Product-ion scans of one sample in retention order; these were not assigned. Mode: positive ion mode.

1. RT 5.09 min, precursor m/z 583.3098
vs > 50 %:
583.3098
s 15–50 %:
351.1787, 581.3174
m 4–15 %:
131.0927, 151.0771, 155.0710, 223.0862, 233.0736, 237.1093, 238.1078, 241.1023, 243.9444, 251.1279, 255.1284, 256.1226, 257.0790, 288.9541, 329.1878, 337.0995, 369.1977, 411.1916, 451.2340, 481.1280, 481.2633, 519.1724, 519.4944, 529.9618, 549.1884

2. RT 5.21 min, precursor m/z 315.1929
vs > 50 %:
315.1932
s 15–50 %:
313.2019
m 4–15 %:
126.0313, 134.8842, 136.9746, 144.9922, 150.0588, 186.9201, 197.9095, 217.0486, 253.0519, 255.1330, 263.1327, 270.9150, 273.9207, 298.2788, 313.2375, 313.3115

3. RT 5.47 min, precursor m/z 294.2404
vs > 50 %:
294.2408
s 15–50 %:
160.1335
m 4–15 %:
105.0717, 123.1191, 149.0247, 158.9648, 161.0964, 193.1893, 196.0101, 208.9335, 214.9158, 222.8068, 224.8793, 235.1413, 243.9879, 247.9677, 249.1538, 251.1810, 275.2035, 277.2112, 279.2296, 292.2280

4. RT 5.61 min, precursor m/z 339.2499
vs > 50 %:
339.2498
m 4–15 %:
167.0334, 181.1130, 229.0139, 258.2707, 259.1671, 267.1317, 276.9496, 278.9105, 290.6787, 294.1433, 294.9049, 330.0803, 337.1115, 337.1726, 337.2055

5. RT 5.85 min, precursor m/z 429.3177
vs > 50 %:
429.3171
s 15–50 %:
427.3042
m 4–15 %:
126.0872, 138.0929, 173.0857, 199.1686, 216.9225, 226.9545, 245.1240, 256.1450, 269.0053, 276.1652, 297.1513, 325.2493, 329.4081, 361.0314, 367.1112, 368.1988, 369.2191, 371.2411, 381.3288, 401.1801, 408.3272, 410.2881, 410.3273, 411.3290, 414.0742, 427.2422

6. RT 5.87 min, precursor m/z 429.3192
vs > 50 %:
429.3176
m 4–15 %:
120.9775, 206.8730, 226.9524, 245.0553, 245.1011, 298.9481, 345.1382, 386.1982, 410.3282, 411.3223, 426.2470, 427.3057
w ≤ 4 %:
144.9778, 201.0213, 222.9940, 226.1345, 233.0856, 239.0915, 246.1064, 250.1065, 295.0791, 313.2373, 349.1138, 391.1932, 409.3330, 426.7148, 427.2374

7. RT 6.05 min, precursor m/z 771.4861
vs > 50 %:
771.4840
m 4–15 %:
127.1442, 139.0769, 156.9379, 200.1585, 216.9196, 221.9698, 243.0531, 259.1158, 292.2620, 301.1373, 315.1707, 329.2563, 331.1623, 334.9615, 406.1262, 449.3148, 467.2296, 485.3148, 633.2605, 637.3997, 638.9080, 662.3917, 673.8171, 685.7518, 711.3522, 718.4296, 768.5110

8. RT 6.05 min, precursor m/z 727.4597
vs > 50 %:
727.4557
m 4–15 %:
166.0445, 168.1387, 169.0820, 184.0955, 188.9281, 189.1087, 233.1434, 241.0250, 283.1175, 294.1398, 301.1546, 308.2591, 345.2049, 376.2351, 384.8345, 389.1883, 426.2307, 426.8431, 460.2736, 489.1715, 504.1902, 547.7620, 599.4428, 709.5062, 724.4542, 724.5164, 725.5153

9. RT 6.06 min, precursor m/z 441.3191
vs > 50 %:
441.3172
w ≤ 4 %:
158.1293, 181.1209, 191.1420, 197.1009, 200.0992, 208.9765, 237.0370, 241.2226, 269.0671, 270.2371, 293.1165, 302.9149, 313.1808, 351.3815, 361.1975, 361.2239, 364.1424, 364.1728, 387.7563, 390.2292, 421.3507, 423.2157, 424.3240, 428.2090, 438.2461, 438.7671, 439.2528

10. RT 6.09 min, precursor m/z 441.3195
vs > 50 %:
441.3174
w ≤ 4 %:
122.0965, 123.1176, 133.0803, 137.1099, 158.9588, 159.0993, 187.9117, 204.1510, 212.1214, 216.2077, 238.9560, 240.1512, 251.0169, 272.1413, 291.2250, 292.2210, 347.8388, 371.1142, 371.7893, 374.3033, 393.2348, 395.1038, 403.2952, 408.3630, 421.3539, 438.2340, 439.1829

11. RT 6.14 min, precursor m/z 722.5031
vs > 50 %:
109.0689, 135.0787, 148.9127, 165.0970, 177.1203, 247.2034, 301.1351, 314.9305, 323.2495, 335.2421, 337.2676, 630.9294, 688.4648, 705.4736
s 15–50 %:
121.0608, 191.0322, 259.1286, 295.2365, 316.2210, 353.1561, 366.1851, 397.0925, 604.1446, 627.2405, 641.3560, 661.4322, 706.4794, 719.3636

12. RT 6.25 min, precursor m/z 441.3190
vs > 50 %:
441.3171
m 4–15 %:
315.1764
w ≤ 4 %:
56.8911, 180.0913, 187.1106, 198.1083, 202.1292, 226.9524, 239.1439, 243.1183, 259.1109, 291.2457, 305.1709, 316.1786, 322.2698, 327.0428, 344.8797, 358.2950, 371.3753, 386.3040, 392.3200, 409.2688, 416.3533, 421.3489, 422.3583, 423.8181, 437.2014, 439.3138

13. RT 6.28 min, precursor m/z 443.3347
vs > 50 %:
443.3340
s 15–50 %:
441.3178
w ≤ 4 %:
127.0410, 165.0902, 176.0719, 188.0838, 217.1483, 227.0423, 241.1564, 243.1183, 245.0647, 259.1190, 274.9691, 280.1416, 280.2615, 285.9106, 306.1208, 308.2556, 315.1763, 329.9573, 334.3826, 337.9807, 356.0832, 357.2333, 424.3386, 426.3457, 441.2598, 441.7650

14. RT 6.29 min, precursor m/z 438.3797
vs > 50 %:
421.3520, 422.3593
s 15–50 %:
133.0822, 165.0912, 196.1216, 217.1043, 218.2024, 239.1471, 241.1517, 249.1192, 289.2586, 292.9395, 315.1784, 333.0555, 351.1094, 359.8524, 415.2047, 418.3048, 419.3360, 420.3427, 421.4981, 435.2351, 436.2737, 436.3611, 438.3794

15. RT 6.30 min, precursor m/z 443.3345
vs > 50 %:
443.3338
s 15–50 %:
441.3180
w ≤ 4 %:
158.0569, 176.0729, 181.1612, 210.1147, 241.2135, 247.1035, 247.2048, 250.9256, 253.2197, 267.0210, 269.2110, 271.1574, 280.2149, 291.2395, 311.2750, 315.1784, 337.7758, 377.0231, 378.8997, 379.3298, 422.3484, 422.3771, 423.3634, 441.2639, 441.5358, 441.7637

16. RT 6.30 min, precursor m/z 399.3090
vs > 50 %:
397.2912, 399.3072
w ≤ 4 %:
121.0664, 133.0620, 133.0850, 135.0831, 144.9706, 145.1048, 149.1043, 155.0686, 156.9254, 174.0952, 207.1050, 208.1025, 209.1234, 217.1160, 220.7647, 224.0831, 240.0897, 263.1190, 264.1279, 271.0690, 271.1530, 319.1705, 322.2912, 370.2217, 385.2329, 397.1995

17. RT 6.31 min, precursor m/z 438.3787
vs > 50 %:
421.3522
s 15–50 %:
133.0872, 177.1105, 180.0886, 182.1994, 239.1502, 315.1890, 391.1894, 414.2118, 420.3457, 436.3593
m 4–15 %:
127.0432, 181.2014, 189.0513, 197.9290, 209.1148, 240.1606, 247.2130, 266.1501, 271.1443, 279.1398, 288.1596, 393.2035, 416.1827, 419.1764, 419.3557, 422.3531, 435.2726

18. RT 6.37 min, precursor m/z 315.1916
vs > 50 %:
315.1921
m 4–15 %:
107.9641, 145.1048, 159.1120, 161.0964, 214.9076, 227.1982, 230.0842, 245.1083, 251.1147, 272.2859, 273.1109, 291.9729, 296.1605, 313.2104, 313.2761

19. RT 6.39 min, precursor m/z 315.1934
vs > 50 %:
315.1915
m 4–15 %:
98.8624, 127.1464, 129.1584, 135.1177, 213.8759, 219.1707, 226.1614, 237.1475, 264.1246, 266.1404, 275.0054, 290.1021, 290.1664, 291.2014, 296.2975, 307.1593, 312.1393, 313.1740, 313.2057

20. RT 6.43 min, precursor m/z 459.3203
vs > 50 %:
457.3097, 459.3172
s 15–50 %:
91.0521, 145.1024, 163.1134, 215.0908, 226.9552, 247.1472, 247.2004, 265.1477, 298.1572, 310.8466, 315.1842, 316.1937, 360.2073, 362.8866, 377.3339, 378.9576, 389.2589, 393.1638, 399.8415, 411.0784, 421.1915, 435.7292, 441.3110, 442.3347, 444.7994, 457.3745

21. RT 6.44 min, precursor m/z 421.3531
vs > 50 %:
239.1479, 419.2765
s 15–50 %:
133.0851, 421.3520
m 4–15 %:
167.9271, 177.1132, 240.1527, 281.3387, 293.1643, 315.3014, 350.8844, 377.7305
w ≤ 4 %:
111.1132, 125.1347, 132.0355, 151.0942, 173.1301, 221.8868, 222.1448, 231.1420, 313.1986, 316.1537, 345.2677, 377.2124, 389.1097, 407.3343, 419.3419, 419.7458

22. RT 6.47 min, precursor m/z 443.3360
vs > 50 %:
443.3349
s 15–50 %:
441.3188

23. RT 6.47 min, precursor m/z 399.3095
vs > 50 %:
399.3083
m 4–15 %:
397.2924

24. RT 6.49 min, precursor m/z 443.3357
vs > 50 %:
443.3355
m 4–15 %:
441.3193

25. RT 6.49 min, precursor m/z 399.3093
vs > 50 %:
399.3080
s 15–50 %:
397.2916

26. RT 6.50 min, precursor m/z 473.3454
vs > 50 %:
473.3457
m 4–15 %:
176.0307, 200.1726, 205.0138, 205.1335, 219.8932, 240.1021, 247.0472, 268.9662, 281.0551, 289.1242, 301.1270, 316.2316, 375.3324, 383.2862, 388.8430, 390.7723, 429.2562, 433.1327, 450.2266, 451.2027, 459.3220, 465.3044, 467.0060

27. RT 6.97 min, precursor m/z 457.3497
vs > 50 %:
457.3495
m 4–15 %:
217.1044, 229.0742, 275.1083, 277.7119, 322.2701, 400.2957, 416.2592, 429.8957, 455.2704, 455.3284
w ≤ 4 %:
158.9690, 159.1196, 231.0787, 295.1067, 330.8981, 341.2892, 377.4098, 405.1804, 415.2780, 433.3151, 442.3225

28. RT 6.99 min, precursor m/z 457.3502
vs > 50 %:
457.3476
m 4–15 %:
455.3326
w ≤ 4 %:
161.1293, 163.0932, 175.1103, 188.1111, 195.1234, 218.8586, 251.0833, 283.1988, 287.1470, 288.2577, 288.9203, 290.0954, 304.9763, 305.2162, 305.2405, 309.9843, 310.8679, 329.1661, 375.6795, 387.1808, 389.2591, 391.3588, 411.8457, 422.8354, 438.3645, 455.2575

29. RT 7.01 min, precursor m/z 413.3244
vs > 50 %:
413.3208
m 4–15 %:
93.0744, 95.0878, 110.9183, 129.0657, 133.1057, 165.1636, 169.0303, 213.1693, 215.1440, 215.1732, 229.1223, 338.2699, 347.0675, 352.1396, 354.1480, 362.9096, 395.3636, 397.3584, 411.3228
w ≤ 4 %:
131.0836, 175.1104, 231.1694, 255.2094, 260.2223, 311.2681, 367.3401, 396.3714

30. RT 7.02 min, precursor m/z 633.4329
vs > 50 %:
633.4346
m 4–15 %:
109.1022, 147.0798, 158.9627, 191.1835, 226.9511, 228.9567, 235.1169, 258.2813, 273.1768, 277.0920, 285.2548, 289.1707, 334.2663, 339.1710, 343.1484, 401.3077, 413.3820, 415.3752, 427.1846, 465.1671, 498.9041, 505.2411, 505.8049, 515.9081, 550.8175, 618.4243, 631.4177

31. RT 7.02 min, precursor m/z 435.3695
vs > 50 %:
239.1492, 421.3523
s 15–50 %:
133.0845, 422.3530
m 4–15 %:
151.0959, 177.1089, 186.1346, 214.9426, 222.1508, 238.8886, 239.0547, 311.1663, 316.9293, 356.9138, 420.9427, 433.1949, 433.2900
w ≤ 4 %:
99.1238, 144.0758, 164.1038, 183.2325, 193.0867, 202.1309, 221.1316, 240.1480, 248.1377, 267.8869, 318.8632

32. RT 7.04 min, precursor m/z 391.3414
vs > 50 %:
195.1227, 377.3261
m 4–15 %:
107.0712, 133.0861, 158.9942, 177.1077, 271.2610, 310.7067, 331.1770, 389.2711, 391.3423
w ≤ 4 %:
95.8619, 105.9919, 127.1471, 148.8326, 186.0315, 196.1244, 223.1458, 332.1810, 333.2938, 360.2492, 374.2538, 375.3134, 376.9538, 388.3018, 389.1749, 389.2369, 389.3221

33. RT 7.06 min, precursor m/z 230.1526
vs > 50 %:
230.1517
s 15–50 %:
139.0499
m 4–15 %:
145.0154, 146.9568, 158.9665, 164.9182, 164.9437, 186.9610, 187.9392, 189.0377, 207.0520, 208.1345, 217.1455, 228.1023

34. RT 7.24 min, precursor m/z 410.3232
vs > 50 %:
410.3222
s 15–50 %:
174.8945, 188.0593, 191.2056, 195.1306, 222.9525, 227.1954, 235.0071, 275.8974, 278.0802, 297.0587, 309.2349, 312.2239, 336.2049, 342.2311, 350.1332, 377.3247, 391.3549, 407.1944

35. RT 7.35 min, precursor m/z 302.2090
vs > 50 %:
302.2072
m 4–15 %:
147.0823, 197.1291, 235.1200, 286.7156, 300.2850

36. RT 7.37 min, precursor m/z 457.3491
vs > 50 %:
457.3475
m 4–15 %:
157.1015, 159.1196, 214.1235, 215.0885, 233.1466, 274.3392, 279.0900, 309.1089, 316.1963, 333.0775, 342.1427, 353.9645, 375.1859, 377.2319, 388.2500, 389.2481, 419.2254, 421.3879, 428.6956, 439.3222, 455.7588

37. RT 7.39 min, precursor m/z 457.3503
vs > 50 %:
457.3484
m 4–15 %:
104.0176, 153.1021, 236.1709, 269.0902, 338.8704, 388.2741, 391.2092, 393.0142, 393.2036, 455.2589, 455.3240

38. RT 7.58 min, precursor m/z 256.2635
vs > 50 %:
256.2637
m 4–15 %:
102.0927, 113.1321, 129.9830, 130.1169, 132.9748, 136.8235, 145.9187, 152.1259, 156.9803, 165.9061, 208.9450, 211.1371, 213.9749, 239.1471
w ≤ 4 %:
94.0967, 222.9851, 254.2531

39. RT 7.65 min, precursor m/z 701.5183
vs > 50 %:
701.5134
m 4–15 %:
155.0699, 158.9740, 265.1348, 294.9356, 310.2540, 331.1732, 332.2352, 350.8559, 373.1301, 417.7595, 424.8881, 425.0153, 426.8678, 428.9345, 467.2855, 481.2065, 544.0095, 564.8721, 566.8842, 567.2633, 582.3028, 635.4818, 670.4684, 680.7161, 698.4329, 698.4750, 699.4208

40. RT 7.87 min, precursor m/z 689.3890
vs > 50 %:
689.3828
s 15–50 %:
569.4370, 570.4409
m 4–15 %:
93.0686, 204.1512, 226.9502, 237.1782, 241.1486, 255.1584, 329.1986, 354.2715, 367.1721, 398.2871, 407.2460, 467.3458, 529.0779, 578.1129, 594.3616, 612.4302, 614.7473, 632.4255, 658.4739, 669.2888, 683.4242, 686.3357, 686.3793, 687.3685, 687.4095

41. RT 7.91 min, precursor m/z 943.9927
vs > 50 %:
943.9902
s 15–50 %:
226.9491
m 4–15 %:
222.0765, 284.1699, 287.1906, 334.0914, 367.1109, 385.1429, 391.0475, 420.8811, 447.9109, 453.1831, 513.3116, 576.9982, 711.3572, 726.2281, 740.1533, 761.4428, 809.8586, 826.8705, 843.8511, 874.3119, 894.8517, 912.3387, 939.8716, 940.8908, 942.2527, 942.3961

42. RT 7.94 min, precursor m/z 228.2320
vs > 50 %:
228.2326
m 4–15 %:
111.1195, 128.9594, 145.8369, 145.9306, 146.9615, 151.0403, 154.1627, 158.9815, 163.9396, 167.9296, 181.9495, 186.9581, 210.2271, 210.9693, 226.0177

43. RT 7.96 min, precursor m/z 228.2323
vs > 50 %:
228.2321
m 4–15 %:
97.1011, 97.9699, 124.0749, 132.9472, 145.9258, 163.9355, 176.1151, 186.1100, 186.9571, 194.1420, 210.2242, 226.0267

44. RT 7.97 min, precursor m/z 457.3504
vs > 50 %:
457.3471
m 4–15 %:
226.9492, 229.1070, 321.8802, 346.2076, 346.9597, 347.8574, 370.3249, 378.8026, 413.2730, 439.3677, 454.9599, 455.3220, 455.3416

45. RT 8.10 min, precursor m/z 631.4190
vs > 50 %:
631.4147
m 4–15 %:
115.0389, 136.1215, 209.0399, 217.1922, 226.9540, 253.1594, 321.2628, 362.9270, 394.8626, 482.8060, 483.7637, 501.8866, 519.3898, 531.4333, 557.7236, 560.8754, 566.7986, 583.2443, 586.6715, 603.2396, 609.3408, 623.8254, 627.3797, 628.4320, 629.3223, 629.3628, 629.7748

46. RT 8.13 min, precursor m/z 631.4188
vs > 50 %:
631.4168
w ≤ 4 %:
133.0895, 150.0197, 164.0807, 182.1214, 203.0549, 205.0536, 225.1240, 226.9534, 234.1960, 288.9236, 307.2569, 356.9023, 376.7834, 390.2176, 425.2819, 455.2997, 466.3609, 555.3948, 565.9698, 569.6785, 570.8952, 614.4145, 616.3815, 626.3682, 628.4203, 628.9211, 629.3844

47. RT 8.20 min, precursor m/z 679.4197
vs > 50 %:
679.4162
s 15–50 %:
613.4088
m 4–15 %:
121.1155, 135.9797, 158.9639, 199.1208, 220.1323, 221.1433, 226.9523, 247.2004, 263.1261, 266.2443, 268.1311, 269.9625, 293.9008, 301.1787, 305.0839, 351.3220, 396.9179, 401.2379, 401.9297, 461.3544, 540.8898, 601.3934, 664.2523, 676.4543, 676.5104, 676.7960

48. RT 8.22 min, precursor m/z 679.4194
vs > 50 %:
679.4155
m 4–15 %:
613.4289
w ≤ 4 %:
158.9614, 199.1461, 219.1796, 241.1950, 267.1283, 286.1159, 378.9152, 380.2413, 412.3789, 435.1687, 444.7954, 479.2134, 480.0764, 490.2496, 528.1490, 544.8129, 592.2383, 613.3898, 614.4138, 616.4805, 619.2559, 669.5256, 676.9100, 677.4249, 677.4683, 677.5161

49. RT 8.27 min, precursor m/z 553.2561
vs > 50 %:
553.2524
s 15–50 %:
551.3477
m 4–15 %:
135.0460, 152.9543, 155.0710, 166.8893, 175.1418, 211.2470, 227.2402, 245.0989, 250.9192, 285.2714, 342.1793, 356.9097, 419.1762, 420.2812, 437.9630, 465.7632, 472.4666, 480.9706, 485.2488, 490.2596, 505.1199, 527.9905, 528.9952, 529.4897, 550.3454, 551.2889

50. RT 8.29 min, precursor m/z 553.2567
vs > 50 %:
553.2562
m 4–15 %:
229.9182, 299.9228, 316.9044, 365.0852, 365.1384, 391.2090, 419.1815, 472.3154, 509.9895, 518.5014, 528.0026, 530.9931, 535.0826, 541.0102, 551.3593
w ≤ 4 %:
195.1417, 200.0993, 211.1487, 276.2478, 288.9033, 307.8399, 357.3160, 477.4222, 483.3394, 507.0677, 508.5522, 520.0081

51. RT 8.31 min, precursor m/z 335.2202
vs > 50 %:
335.2200
m 4–15 %:
115.0112, 123.0087, 163.9941, 224.0920, 229.0560, 236.1219, 275.2332, 287.1402, 292.9497, 322.2518, 333.1500, 333.1972
w ≤ 4 %:
333.2737

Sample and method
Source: Cyanobacteria
Acquired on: maXis
Preparation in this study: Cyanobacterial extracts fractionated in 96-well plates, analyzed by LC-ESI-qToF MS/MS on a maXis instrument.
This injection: method: LC-ESI-qToF MS/MS, maXis
Data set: Cyanobacteria
